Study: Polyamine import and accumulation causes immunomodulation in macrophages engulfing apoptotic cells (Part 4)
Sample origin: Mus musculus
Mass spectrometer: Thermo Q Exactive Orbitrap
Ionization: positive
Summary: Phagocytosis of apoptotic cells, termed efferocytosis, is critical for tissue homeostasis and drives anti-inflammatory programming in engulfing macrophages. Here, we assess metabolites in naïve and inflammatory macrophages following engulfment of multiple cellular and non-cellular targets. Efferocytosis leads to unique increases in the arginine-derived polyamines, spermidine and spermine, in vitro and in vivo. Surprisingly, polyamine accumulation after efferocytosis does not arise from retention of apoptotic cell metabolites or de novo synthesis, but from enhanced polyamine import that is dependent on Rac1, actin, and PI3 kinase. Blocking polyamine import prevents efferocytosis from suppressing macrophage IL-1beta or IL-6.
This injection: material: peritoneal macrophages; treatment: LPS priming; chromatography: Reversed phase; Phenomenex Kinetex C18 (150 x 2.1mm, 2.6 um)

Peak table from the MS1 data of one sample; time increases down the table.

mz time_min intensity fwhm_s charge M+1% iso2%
125.082 2.77 2.9e5 7 - - -
369.350 2.77 4.1e4 4 - - -
705.580 2.77 2.8e4 3 - - -
112.018 2.77 2.1e4 7 - - -
132.056 2.77 2.1e4 7 - - -
256.263 2.78 2.3e5 3 1 16 -
74.097 2.79 8.3e5 5 - - -
223.988 2.79 1.2e5 30 - - -
76.040 2.79 1.4e6 3 - - -
336.325 2.79 3.3e4 4 - - -
497.341 2.79 2.8e4 4 - - -
786.598 2.79 2.6e4 23 - - -
136.062 2.80 3.5e4 23 - - -
109.023 2.80 2.1e4 16 - - -
265.252 2.80 8.0e4 3 1 20 -
76.040 2.81 1.4e6 1 - - -
74.097 2.81 7.3e5 2 - - -
72.045 2.81 5.6e5 6 - - -
124.051 2.81 5.2e5 8 - - -
563.549 2.81 8.4e4 2 1 45 -
70.569 2.81 2.8e4 3 - - -
68.050 2.82 4.3e5 7 - - -
110.522 2.86 2.1e4 16 - - -
354.335 2.86 2.0e4 3 - - -
308.294 2.86 2.0e4 4 - - -
95.061 2.87 6.2e5 8 - - -
226.179 2.87 3.9e4 7 - - -
82.066 2.87 3.5e4 5 - - -
159.066 2.88 2.9e4 5 - - -
118.065 2.88 2.1e4 8 - - -
180.113 2.88 1.9e4 4 - - -
72.045 2.89 6.0e5 6 - - -
140.076 2.89 6.5e4 6 - - -
113.067 2.89 5.1e4 9 - - -
113.068 2.89 3.7e4 4 - - -
272.257 2.89 2.4e4 6 - - -
234.169 2.89 2.0e4 12 - - -
74.097 2.90 7.8e5 25 - - -
496.338 2.90 9.3e4 15 - - -
274.273 2.90 2.7e5 7 1 20 -
310.309 2.90 3.1e4 20 - - -
79.022 2.90 2.9e4 46 - - -
125.071 2.91 2.8e5 54 - - -
135.079 2.91 2.7e5 11 - - -
105.045 2.91 8.1e4 11 - - -
164.082 2.91 7.2e4 10 - - -
93.045 2.91 5.9e4 6 - - -
119.060 2.91 5.5e4 6 - - -
146.071 2.91 4.2e4 4 - - -
121.076 2.91 4.1e4 4 - - -
132.055 2.91 3.8e4 3 - - -
176.082 2.91 2.4e4 10 - - -
160.087 2.91 2.3e4 7 - - -
133.051 2.91 2.1e4 6 - - -
133.076 2.91 2.0e4 14 - - -
187.097 2.91 2.0e4 14 - - -
157.080 2.91 2.3e4 4 - - -
140.071 2.91 2.1e4 9 - - -
182.985 2.92 1.4e5 2 - - -
154.990 2.92 2.1e4 5 - - -
132.056 2.93 4.8e4 5 - - -
193.072 2.93 4.8e4 4 - - -
173.082 2.93 3.6e4 8 - - -
110.084 2.93 3.2e4 10 - - -
137.058 2.93 2.4e4 7 - - -
209.153 2.93 2.2e4 6 - - -
192.088 2.93 1.9e4 8 - - -
112.051 2.93 5.7e5 8 - - -
68.050 2.93 5.4e5 2 - - -
270.278 2.93 9.8e4 3 1 17 -
117.066 2.94 7.6e5 16 - - -
72.045 2.94 6.9e5 11 - - -
95.061 2.94 6.8e5 4 - - -
74.061 2.94 5.4e5 8 - - -
228.195 2.94 8.5e4 5 - - -
113.077 2.94 2.0e4 5 - - -
123.043 2.94 1.9e4 11 - - -
82.053 2.94 1.5e5 8 - - -
113.068 2.94 4.6e4 5 - - -
244.190 2.94 3.0e4 3 - - -
73.066 2.94 2.3e4 10 - - -
145.061 2.95 4.4e4 9 - - -
130.061 2.95 3.8e4 11 - - -
86.037 2.95 3.8e4 5 - - -
162.090 2.95 3.6e4 12 - - -
450.377 2.95 2.6e4 3 - - -
104.071 2.95 2.3e4 6 - - -
114.079 2.95 2.0e4 6 - - -
122.071 2.96 9.8e5 9 1 6 -
161.082 2.96 3.3e5 12 - - -
175.097 2.96 9.8e4 12 - - -
191.092 2.96 7.6e4 12 - - -
218.103 2.96 7.3e4 12 - - -
147.066 2.96 6.2e4 5 - - -
178.085 2.96 5.1e4 12 - - -
455.333 2.96 4.5e4 2 - - -
188.093 2.96 3.8e4 6 - - -
96.045 2.96 2.5e4 3 - - -
178.097 2.96 2.1e4 23 - - -
186.087 2.96 2.0e4 11 - - -
204.124 2.96 1.9e4 2 - - -
82.053 2.97 1.2e5 5 - - -
144.076 2.97 2.8e4 8 - - -
100.052 2.98 6.8e4 1 - - -
113.067 2.99 5.6e4 7 - - -
550.466 2.99 4.9e4 3 - - -
86.037 2.99 4.2e4 6 - - -
132.085 2.99 2.0e4 9 - - -
142.089 2.99 1.9e4 9 - - -
522.435 2.99 5.5e5 3 1 31 5
110.072 2.99 3.9e5 22 - - -
139.074 2.99 2.3e5 11 - - -
100.076 2.99 1.1e5 12 - - -
113.075 2.99 5.1e4 8 - - -
210.127 2.99 4.6e4 11 - - -
125.054 2.99 3.6e4 7 - - -
126.055 2.99 2.0e4 2 - - -
505.408 3.00 5.5e4 3 1 37 -
74.061 3.00 5.9e5 10 - - -
92.035 3.00 9.7e4 1 - - -
131.045 3.00 5.5e4 2 - - -
100.027 3.00 2.5e4 11 - - -
530.322 3.00 2.3e4 5 - - -
527.390 3.00 2.2e4 3 - - -
102.066 3.01 5.6e4 13 - - -
133.063 3.01 3.1e4 12 - - -
551.469 3.01 2.0e4 3 - - -
84.064 3.02 1.3e6 1 - - -
296.294 3.03 4.8e4 2 1 29 -
170.096 3.03 1.2e6 36 - - -
174.090 3.03 6.6e4 12 - - -
153.077 3.03 4.7e4 11 - - -
384.346 3.03 2.7e4 3 - - -
284.294 3.03 1.9e4 5 - - -
124.083 3.04 8.2e4 5 - - -
83.072 3.04 2.1e4 10 - - -
83.066 3.04 4.4e4 3 - - -
130.095 3.05 3.0e4 1 - - -
340.347 3.05 2.0e4 11 - - -
406.328 3.05 1.9e4 3 - - -
230.247 3.06 2.7e4 6 - - -
75.032 3.06 2.3e4 11 - - -
725.554 3.06 1.9e4 6 - - -
106.050 3.06 2.0e4 7 - - -
124.051 3.07 7.6e5 8 - - -
82.053 3.07 1.5e5 3 - - -
82.042 3.07 7.4e4 21 - - -
113.067 3.07 5.8e4 1 - - -
126.079 3.07 3.6e4 7 - - -
141.053 3.07 2.4e4 4 - - -
71.061 3.07 1.4e6 3 - - -
628.193 3.07 2.1e5 3 1 58 44
633.149 3.07 7.2e4 3 1 61 48
140.076 3.07 6.3e4 8 - - -
106.001 3.07 4.0e4 15 - - -
656.224 3.07 3.5e4 2 - - -
657.224 3.07 3.0e4 2 - - -
223.063 3.07 2.0e4 3 - - -
95.061 3.08 7.7e5 12 - - -
76.040 3.08 6.6e5 3 - - -
96.069 3.08 1.7e5 5 - - -
88.068 3.08 1.0e5 6 - - -
82.066 3.08 5.1e4 3 - - -
98.060 3.08 5.0e4 3 - - -
108.064 3.08 2.5e4 7 - - -
123.043 3.08 2.1e4 5 - - -
122.071 3.09 1.0e6 5 - - -
357.146 3.10 2.9e4 6 - - -
71.061 3.11 1.1e6 3 - - -
124.083 3.11 7.3e4 5 - - -
100.076 3.11 6.2e4 5 - - -
82.946 3.13 2.3e5 22 - - -
104.050 3.13 2.3e4 5 - - -
131.533 3.13 2.1e4 11 - - -
130.097 3.13 2.1e4 2 - - -
776.230 3.14 5.2e4 4 1 66 57
371.162 3.14 3.1e4 5 - - -
284.909 3.14 3.1e4 8 - - -
781.186 3.14 2.7e4 3 - - -
106.046 3.15 9.8e4 3 - - -
199.990 3.15 4.9e4 5 - - -
148.935 3.15 3.0e4 17 - - -
782.186 3.15 2.3e4 4 1 68 -
76.040 3.16 1.3e6 7 - - -
122.071 3.17 9.8e5 4 - - -
206.893 3.17 4.9e4 9 - - -
218.919 3.17 3.7e4 13 - - -
105.046 3.17 3.0e4 3 - - -
210.977 3.17 2.4e4 2 - - -
166.108 3.17 2.3e4 7 - - -
197.066 3.17 2.2e4 3 - - -
579.424 3.17 2.1e4 2 - - -
80.949 3.18 7.2e5 19 - - -
112.051 3.18 6.6e5 16 - - -
82.049 3.18 5.1e5 21 - - -
110.072 3.18 4.5e5 9 - - -
158.964 3.18 1.3e5 20 - - -
138.906 3.18 8.8e4 22 - - -
226.951 3.18 6.8e4 18 - - -
140.903 3.18 6.4e4 16 - - -
